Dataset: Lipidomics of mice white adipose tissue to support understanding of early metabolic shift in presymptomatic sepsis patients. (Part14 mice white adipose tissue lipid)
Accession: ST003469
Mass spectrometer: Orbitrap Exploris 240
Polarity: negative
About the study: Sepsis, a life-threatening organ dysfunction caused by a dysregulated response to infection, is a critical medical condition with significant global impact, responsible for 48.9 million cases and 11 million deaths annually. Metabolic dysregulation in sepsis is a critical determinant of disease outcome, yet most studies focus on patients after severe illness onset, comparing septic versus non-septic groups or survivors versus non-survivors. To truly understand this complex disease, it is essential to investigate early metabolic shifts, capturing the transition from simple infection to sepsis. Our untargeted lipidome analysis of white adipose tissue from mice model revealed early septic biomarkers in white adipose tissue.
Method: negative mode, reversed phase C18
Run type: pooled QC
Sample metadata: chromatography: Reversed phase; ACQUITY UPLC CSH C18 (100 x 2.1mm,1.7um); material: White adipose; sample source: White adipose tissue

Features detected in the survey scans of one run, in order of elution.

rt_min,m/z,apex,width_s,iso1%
10.13,1053.167,1.1e6,13,90
10.13,1006.119,5.6e5,10,-
10.13,997.096,5.5e5,7,-
10.13,999.092,4.1e5,8,70
10.14,1056.166,5.8e5,12,54
10.15,1072.094,2.0e6,14,89
10.15,748.528,6.3e5,10,51
10.16,983.205,3.2e6,19,93
10.16,1094.057,6.4e5,10,-
10.16,1137.065,6.1e5,10,-
10.16,1128.036,4.5e5,9,80
10.17,1138.063,9.4e5,11,78
10.18,943.185,4.2e5,11,93
10.18,641.107,3.6e5,8,-
10.19,1092.058,8.8e5,10,80
10.19,1029.189,8.7e5,4,-
10.19,1136.064,7.1e5,9,-
10.19,1090.059,6.0e5,10,103
10.20,595.101,3.1e6,10,55
10.20,1008.167,2.2e6,10,-
10.20,1102.087,1.6e6,10,65
10.20,1001.173,1.3e6,9,-
10.20,1030.185,9.0e5,5,55
10.20,1127.167,6.5e5,9,99
10.20,729.108,3.3e5,10,51
10.21,1100.089,1.3e6,11,104
10.21,939.161,3.7e5,9,-
10.22,1003.170,1.4e6,10,62
10.22,1079.189,8.6e5,12,86
10.22,1015.198,5.0e5,10,40
10.24,1007.167,2.3e6,10,-
10.24,1036.117,1.8e6,9,94
10.24,1002.173,1.1e6,10,-
10.24,724.528,3.9e5,12,52
10.24,1095.055,3.4e5,10,-
10.25,1009.163,1.8e6,10,57
10.25,921.150,8.4e5,9,91
10.25,820.563,6.2e5,12,45
10.25,1111.123,5.1e5,10,92
10.26,898.578,1.9e6,11,48
10.26,1028.536,5.2e5,13,56
10.27,960.549,1.1e6,12,56
10.29,966.564,4.1e5,15,-
10.29,847.581,3.3e5,10,46
10.30,686.513,4.4e5,11,50
10.31,221.025,4.0e5,47,-
10.32,935.111,1.6e6,10,-
10.32,1216.088,3.6e5,9,-
10.33,1063.137,9.1e5,9,77
10.33,1207.061,5.5e5,9,-
10.33,1209.058,5.1e5,9,66
10.33,1188.137,4.5e5,10,94
10.33,1199.030,4.0e5,10,83
10.33,1187.135,3.8e5,10,-
10.34,1139.154,1.0e6,9,108
10.34,1090.157,7.8e5,7,61
10.34,760.354,3.7e5,7,47
10.36,679.496,4.7e5,8,-
10.37,1061.139,7.6e5,8,92
10.37,1208.059,7.2e5,9,-
10.37,752.322,6.6e5,5,43
10.37,1206.060,5.7e5,9,-
10.37,750.325,5.6e5,6,45
10.37,1217.087,3.7e5,7,76
10.37,751.458,3.5e5,7,56
10.37,784.511,3.4e5,11,-
10.38,936.111,1.9e6,10,82
10.40,917.186,9.7e5,5,79
10.40,928.080,7.0e5,5,68
10.40,926.081,6.2e5,4,80
10.40,856.606,5.9e5,16,-
10.41,1006.122,8.4e5,5,79
10.41,998.081,5.5e5,10,69
10.42,943.184,5.1e5,8,88
10.44,1100.214,9.9e5,29,-
10.44,996.080,7.7e5,10,-
10.44,971.197,3.8e5,4,88
10.45,1128.172,8.9e5,7,45
10.45,1014.091,4.3e5,9,88
10.46,997.080,8.1e5,10,-
10.46,995.077,7.6e5,9,-
10.46,736.529,4.0e5,7,60
10.46,857.609,3.4e5,15,-
10.47,1132.131,6.4e5,23,79
10.47,892.193,5.8e5,8,38
10.47,913.203,4.1e5,7,-
10.48,1099.214,2.3e6,29,-
10.48,889.197,1.6e6,8,79
10.48,671.099,7.4e5,16,-
10.48,288.937,4.2e5,16,-
10.50,461.116,3.5e6,9,41
10.50,1142.084,1.3e6,10,59
10.50,789.144,9.4e5,11,-
10.50,790.145,8.5e5,10,74
10.50,1253.066,4.3e5,5,-
10.51,507.121,1.5e6,10,48
10.51,1141.088,6.2e5,16,-
10.51,359.083,3.8e5,10,-
10.51,1236.145,3.6e5,5,-
10.52,1025.367,1.8e6,5,-
10.52,1012.203,1.6e6,25,-
10.52,891.196,1.1e6,10,-
10.52,1025.436,8.5e5,12,-
10.52,1070.145,7.1e5,7,-
10.52,317.072,6.6e5,8,-
10.52,971.182,5.3e5,5,-
10.52,672.100,4.7e5,15,-
10.52,315.058,4.2e5,10,-
10.52,256.559,4.0e5,12,-
10.53,1069.144,6.3e5,14,-
10.53,1129.113,4.8e5,7,-
10.53,1167.120,4.8e5,24,-
10.53,1237.142,4.7e5,11,-
10.53,921.151,4.5e5,4,-
10.53,1048.236,4.5e5,14,-
10.54,1025.396,2.5e6,11,-
10.54,298.046,2.3e6,12,-
10.54,1055.246,1.6e6,9,-
10.54,729.177,9.6e5,15,-
10.54,1146.089,7.5e5,16,-
10.54,256.817,6.5e5,10,-
10.54,1164.122,5.8e5,22,101
10.54,1030.141,5.7e5,9,-
10.54,1130.117,5.6e5,6,-
10.54,1252.067,4.6e5,7,-
10.54,256.309,4.3e5,5,-
10.55,1033.246,2.8e6,12,-
10.55,203.087,2.1e6,10,-
10.55,1081.171,9.3e5,8,61
10.55,1079.172,7.6e5,17,104
10.55,1045.171,6.7e5,14,-
10.55,1059.232,6.7e5,10,-
10.55,440.888,4.9e5,12,-
10.55,1062.230,4.5e5,10,-
10.55,1101.211,4.5e5,23,-
10.55,1057.244,4.4e5,8,-
10.56,1093.239,2.6e6,14,93
10.56,1026.108,2.2e6,8,91
10.56,1109.108,2.1e6,33,-
10.56,1050.252,1.0e6,12,-
10.56,256.568,6.9e5,10,-
10.56,1140.086,6.4e5,17,-
10.56,1139.236,4.7e5,18,-
10.56,201.071,4.5e5,10,-
10.56,902.513,4.4e5,9,-
10.56,227.496,4.2e5,9,-
10.57,1021.219,2.0e6,14,-
10.57,299.043,1.7e6,10,24
10.57,203.074,7.9e5,11,-
10.57,256.318,6.5e5,11,-
10.57,1123.137,6.5e5,8,-
10.57,964.484,5.8e5,7,-
10.57,769.548,5.3e5,12,-
10.57,257.067,4.6e5,10,-
10.57,1235.144,4.4e5,12,-
10.57,1122.137,4.3e5,10,-
10.57,1151.131,4.2e5,6,103
10.57,1031.146,4.2e5,10,-
10.58,803.196,1.3e6,12,79
10.58,896.497,9.6e5,9,52
10.58,1166.121,8.3e5,20,-
10.58,878.216,7.3e5,15,-
10.58,1153.130,6.6e5,8,-
10.58,1046.172,5.1e5,13,-
10.58,1137.247,4.0e5,14,-
10.58,1168.119,3.9e5,13,-
10.58,227.492,3.7e5,10,-
10.58,819.594,3.5e5,10,-
10.59,952.144,9.3e5,12,-
10.59,1034.246,8.2e5,10,-
10.59,1043.174,8.1e5,12,95
10.59,731.176,5.7e5,14,-
10.59,935.112,4.8e5,8,-
10.59,1146.199,4.1e5,7,-
10.60,834.526,1.3e6,10,39
10.60,1056.246,6.2e5,14,-
10.60,1060.232,5.9e5,12,93
10.60,1121.136,5.2e5,31,-
10.62,730.178,6.5e5,11,-
10.62,818.591,6.0e5,13,-
10.62,1025.070,6.0e5,4,-
10.62,1138.245,4.5e5,12,-
10.63,952.233,1.1e6,14,74
10.64,742.539,2.8e6,12,-
10.64,951.143,1.1e6,12,-
10.64,891.177,7.2e5,9,-
10.66,892.177,7.5e5,10,-
10.66,1030.166,6.7e5,11,-
10.66,1072.164,4.9e5,7,-
10.66,810.525,3.4e5,6,-
10.67,743.542,1.4e6,13,32
10.68,641.107,1.7e6,9,60
10.68,1179.173,3.6e5,8,43
10.68,981.226,3.6e5,7,92
10.70,878.131,1.5e6,11,-
10.70,879.126,1.4e6,8,50
10.70,951.233,9.7e5,37,-
10.70,801.126,6.8e5,11,81
10.70,793.556,4.1e5,10,-
10.70,1090.124,3.8e5,7,-
10.72,1175.170,5.7e5,22,106
10.72,971.188,4.5e5,11,40
10.73,1108.108,3.5e6,33,-
10.73,792.553,7.2e5,10,-
10.75,1011.201,2.6e6,10,97
10.75,875.145,2.5e6,12,83
10.76,803.104,2.0e6,10,68
10.77,1110.106,1.3e6,33,46
10.77,1003.169,4.1e5,8,71
10.79,1147.091,5.6e5,27,-
10.83,1138.064,5.4e5,8,66
10.83,1136.064,4.1e5,7,80
10.84,584.526,5.6e5,11,44
10.84,1148.090,5.2e5,16,70
10.88,788.581,5.1e5,14,-
10.97,997.078,3.7e5,13,90
10.97,996.077,3.4e5,14,-
10.98,743.139,3.7e6,9,67
10.98,891.176,2.3e6,9,86
10.98,801.126,1.7e6,8,76
10.98,705.512,1.3e6,12,43
10.98,786.369,7.0e5,13,-
10.98,777.473,5.2e5,12,52
10.98,788.367,5.2e5,12,-
10.98,777.344,4.7e5,13,-
10.98,764.581,3.9e5,13,-
10.98,780.336,3.5e5,14,42
11.00,1131.133,2.9e6,10,106
11.00,1135.131,1.3e6,10,49
11.00,935.111,5.9e5,25,89
11.00,1200.121,5.3e5,11,100
11.03,953.122,3.7e6,12,91
11.03,1134.132,1.9e6,10,-
11.03,1199.120,4.7e5,12,-
11.04,779.341,4.9e5,12,-
11.05,206.973,1.9e6,101,-
11.05,1086.130,1.1e6,12,88
11.05,776.341,1.1e6,12,-
11.05,879.213,4.1e5,43,67
11.05,872.497,3.9e5,10,47
11.07,778.338,1.0e6,13,-
11.07,856.607,6.3e5,13,50
11.07,818.591,6.2e5,13,44
11.07,810.526,6.1e5,11,-
11.07,210.950,4.2e5,104,-
11.07,1191.100,3.8e5,24,-
11.07,256.955,3.8e5,107,-
11.08,1063.136,7.6e5,24,74
11.08,1178.177,3.7e5,18,-
11.09,1139.154,1.2e6,23,94
11.09,1088.145,6.7e5,4,100
11.10,1061.138,5.7e5,24,102
11.10,1192.097,3.5e5,22,102
11.14,750.544,2.2e6,12,50
11.14,1088.160,7.1e5,21,-
11.15,1162.054,4.8e5,11,76
11.15,1160.055,3.9e5,9,103
11.17,774.544,1.7e6,11,51
11.19,983.205,9.1e5,12,-
11.19,985.205,7.5e5,13,60
11.22,984.206,8.4e5,12,-
11.22,937.110,4.9e5,26,69
11.24,1206.061,5.6e5,17,96
11.24,1189.135,4.8e5,16,67
11.27,1198.030,1.2e6,13,81
11.27,1196.031,8.1e5,13,94
11.27,1187.136,4.9e5,14,107
11.40,1071.169,2.6e6,11,-
11.42,981.016,4.4e5,12,-
11.42,1083.130,3.8e5,16,74
11.42,1074.097,3.6e5,23,70
11.43,1072.169,2.6e6,12,96
11.43,741.160,3.5e5,10,63
11.45,976.020,7.2e5,12,-
11.45,1080.142,4.8e5,12,-
11.45,1082.135,4.3e5,14,-
11.47,1002.097,3.7e5,13,64
11.48,996.077,2.6e6,12,82
11.48,1012.129,6.6e5,12,59
11.48,1011.130,5.9e5,12,-
11.48,1070.114,4.0e5,12,-
11.49,986.048,3.2e6,12,-
11.49,977.153,2.2e6,12,82
11.49,977.020,5.4e5,12,-
11.49,1081.142,5.0e5,12,-
11.49,789.144,4.2e5,11,68
11.50,861.183,1.2e6,9,77
11.50,815.178,1.0e6,10,73
11.50,1006.105,1.0e6,12,83
11.50,1072.104,4.0e5,18,-
11.51,978.018,9.9e5,12,65
11.51,1010.130,6.7e5,12,-
11.51,951.158,4.5e5,14,-
11.52,987.049,2.4e6,12,-
11.54,949.159,5.5e5,14,90
11.74,1151.028,3.4e5,14,-
11.76,1152.026,4.8e5,13,88
11.77,1140.155,4.8e5,24,97
11.78,1063.137,3.9e5,26,82
11.79,215.868,3.6e5,98,-
11.82,1139.154,5.1e5,26,-
11.83,954.122,8.3e5,18,-
11.85,844.607,4.6e5,14,49
11.85,1131.131,4.6e5,17,101
11.85,205.840,4.2e5,84,-
11.85,956.122,4.2e5,18,54
11.85,935.111,3.4e5,18,82
11.86,1207.059,3.9e5,13,116
11.87,1028.160,3.2e6,19,58
11.87,1196.031,5.6e5,13,-
11.87,1188.136,3.6e5,14,93
11.88,1198.030,8.7e5,13,83
11.90,1206.058,3.9e5,13,-
11.93,1197.032,5.8e5,13,-
11.93,768.555,4.8e5,13,53
11.93,1209.059,3.6e5,11,73
11.94,219.845,6.5e5,102,-
11.94,1071.169,5.8e5,24,-
11.98,1162.218,4.5e5,12,-
11.98,1242.075,4.5e5,12,-
12.00,1115.213,7.3e5,13,107
12.00,1231.201,5.7e5,12,73
12.00,1229.204,4.7e5,13,99
12.00,1252.104,4.4e5,13,72
12.00,1119.210,3.5e5,13,93
12.01,1161.219,4.3e5,12,-
12.01,1162.056,3.7e5,12,77
12.02,1163.217,4.4e5,12,76
12.03,207.837,4.7e5,81,-
12.05,1171.217,3.8e5,12,95
12.06,1093.201,3.5e5,12,97
12.07,1060.224,5.3e5,12,60
12.07,1146.102,5.0e5,34,91
12.07,817.157,3.4e5,14,82
12.10,1057.224,8.8e5,13,92
12.10,818.531,3.6e5,12,-
12.17,1096.056,4.0e5,12,-
12.17,1131.030,3.5e5,12,-
12.18,1102.088,2.5e6,12,73
12.18,1079.188,2.1e6,12,77
12.18,1138.063,1.9e6,12,80
12.18,1029.191,1.5e6,7,101
12.18,1110.123,9.2e5,16,94
12.18,803.628,8.4e5,14,50
12.18,1128.037,7.4e5,12,-
12.18,726.544,5.9e5,16,43
12.18,1126.035,4.2e5,13,107
12.19,1100.090,2.1e6,12,92
12.19,1001.171,1.5e6,12,94
12.19,1090.060,9.5e5,12,-
12.19,1101.173,4.7e5,10,62
12.20,965.195,3.5e6,12,97
12.20,893.155,2.5e6,10,89
12.20,1003.170,1.9e6,11,67
12.20,1092.058,1.6e6,12,79
12.20,1127.169,1.4e6,12,95
12.20,1136.065,1.3e6,14,96
12.20,1091.061,1.2e6,12,-
12.20,953.121,9.3e5,16,-
12.20,1130.032,6.7e5,12,-
12.20,803.104,6.7e5,11,79
12.20,1099.179,3.5e5,13,103
12.21,875.145,1.1e6,13,81
12.21,955.121,7.0e5,15,-
12.21,1129.037,5.6e5,14,-
12.21,1071.105,4.0e5,14,-
12.21,776.559,3.5e5,12,51
12.22,1072.106,4.6e5,14,75
12.25,1070.111,4.4e5,16,-
12.28,1062.066,4.0e5,13,-
12.30,1196.029,4.9e5,12,90
12.31,1208.057,3.9e5,13,74
12.33,806.591,7.4e5,14,50
12.33,1198.028,6.9e5,12,82
12.35,1162.218,1.0e6,12,103
12.35,1117.211,1.0e6,13,71
12.35,1161.218,8.8e5,13,-
12.35,1230.206,6.0e5,13,-
12.35,1153.187,5.5e5,11,76
12.35,1151.188,4.2e5,12,102
12.36,1231.199,7.8e5,12,76
12.36,221.842,3.9e5,101,-
12.36,1179.202,3.5e5,12,93
12.37,1242.075,8.9e5,12,87
12.37,1252.104,7.4e5,12,68
12.37,1250.106,5.4e5,12,107
12.38,1115.212,9.9e5,12,96
12.38,1229.204,5.8e5,13,-
12.40,1240.077,5.8e5,10,102
12.41,1244.073,6.3e5,10,65
12.55,1045.127,3.2e6,18,-
12.55,1035.099,1.2e6,19,-
12.56,1036.096,2.3e6,18,-
12.58,1044.126,3.6e6,18,-
12.58,1059.155,7.4e5,17,-
12.58,1105.141,3.6e5,12,-
12.59,1037.096,1.6e6,18,102
12.61,1057.155,2.6e6,16,61
12.61,1034.097,1.3e6,19,-
12.62,1009.234,4.4e5,14,-
